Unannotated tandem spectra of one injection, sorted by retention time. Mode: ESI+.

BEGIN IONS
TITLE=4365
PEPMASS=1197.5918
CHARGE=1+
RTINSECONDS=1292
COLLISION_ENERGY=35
1179.158 178
1177.866 277
1115.722 177
1114.821 659
1105.627 217
1050.424 142
984.071 658
968.450 222
959.691 283
888.013 469
878.750 419
858.028 284
856.607 235
829.592 366
828.062 492
821.599 259
811.207 331
806.301 999
709.384 224
615.226 324
612.140 215
607.387 215
END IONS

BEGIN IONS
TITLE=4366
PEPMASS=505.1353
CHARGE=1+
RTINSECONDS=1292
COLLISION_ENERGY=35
487.340 999
477.030 86
469.238 400
466.686 98
459.114 168
451.327 127
445.471 241
444.363 230
438.212 89
431.397 376
430.475 474
415.313 226
402.419 101
365.321 114
361.242 166
343.228 133
334.881 121
325.285 89
321.139 91
309.243 102
221.195 184
194.981 117
END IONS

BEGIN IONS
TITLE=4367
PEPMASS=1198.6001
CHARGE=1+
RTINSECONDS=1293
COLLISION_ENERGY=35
1105.864 434
1035.173 907
960.801 509
743.801 609
742.931 999
END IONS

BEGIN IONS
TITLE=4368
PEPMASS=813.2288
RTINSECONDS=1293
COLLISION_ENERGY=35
804.535 50
803.820 74
796.246 81
795.195 98
790.433 116
789.676 176
781.081 40
739.529 85
738.583 999
737.512 660
729.481 52
724.462 77
682.093 177
681.118 470
680.211 82
667.054 76
308.382 51
END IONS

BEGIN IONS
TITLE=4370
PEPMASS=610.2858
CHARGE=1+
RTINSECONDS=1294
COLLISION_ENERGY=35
592.315 77
578.226 371
561.282 44
449.204 965
448.166 445
437.257 113
436.166 64
435.334 63
398.250 999
397.238 480
369.334 94
368.408 60
366.308 130
365.286 71
237.212 43
236.154 41
196.154 82
195.162 142
END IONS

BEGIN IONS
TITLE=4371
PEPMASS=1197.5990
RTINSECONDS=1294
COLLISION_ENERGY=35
1179.413 999
1130.987 179
1107.080 193
1049.890 102
1047.573 151
1035.411 229
1034.669 307
1027.206 192
967.731 79
886.391 246
877.145 622
828.138 217
606.375 95
549.139 311
427.476 58
417.442 147
END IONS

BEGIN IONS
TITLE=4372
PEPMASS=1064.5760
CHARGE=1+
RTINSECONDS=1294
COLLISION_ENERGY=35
1046.433 999
END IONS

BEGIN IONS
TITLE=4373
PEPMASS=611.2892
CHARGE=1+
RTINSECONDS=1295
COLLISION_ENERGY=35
594.279 68
593.360 250
592.615 58
579.256 387
450.190 999
449.199 545
448.162 169
438.097 116
437.126 88
436.311 75
399.211 791
398.238 541
397.225 323
370.198 100
369.226 55
368.249 73
367.312 101
366.243 83
365.258 61
236.198 56
196.026 107
195.027 165
END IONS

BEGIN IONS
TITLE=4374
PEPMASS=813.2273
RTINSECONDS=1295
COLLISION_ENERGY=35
803.611 141
797.159 123
795.422 223
794.555 154
790.030 640
739.092 311
738.440 999
737.687 782
736.720 121
729.659 93
728.462 80
724.627 221
723.446 86
682.506 114
681.563 738
680.586 312
671.707 59
668.122 102
667.354 102
666.640 59
540.244 58
437.956 102
END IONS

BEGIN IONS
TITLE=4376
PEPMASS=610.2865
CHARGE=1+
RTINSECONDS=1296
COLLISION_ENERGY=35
592.345 73
591.335 70
578.487 255
577.873 160
449.317 982
448.258 486
437.184 127
436.289 89
435.473 43
398.252 999
397.258 519
369.249 90
368.182 51
366.274 138
365.226 52
237.267 40
236.189 96
196.078 62
195.094 160
END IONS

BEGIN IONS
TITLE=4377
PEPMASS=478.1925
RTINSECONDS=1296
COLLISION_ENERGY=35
195.119 999
180.157 59
END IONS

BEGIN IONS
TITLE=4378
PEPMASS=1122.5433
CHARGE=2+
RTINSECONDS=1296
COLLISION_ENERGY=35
1722.464 97
1104.313 210
1093.736 156
1083.241 144
1065.654 480
1062.448 764
1048.393 465
1032.391 258
990.862 212
989.975 999
894.172 86
889.908 295
885.356 588
879.296 87
878.682 179
877.683 352
855.243 108
804.346 215
778.191 105
774.410 112
766.238 139
444.239 242
END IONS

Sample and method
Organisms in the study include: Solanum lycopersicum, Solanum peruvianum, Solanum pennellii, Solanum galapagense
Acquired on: LTQ-FT (Thermo Fisher Scientific)
Sample: tissue: fruit; organism: Solanum peruvianum; cultivar: LA0372
Title: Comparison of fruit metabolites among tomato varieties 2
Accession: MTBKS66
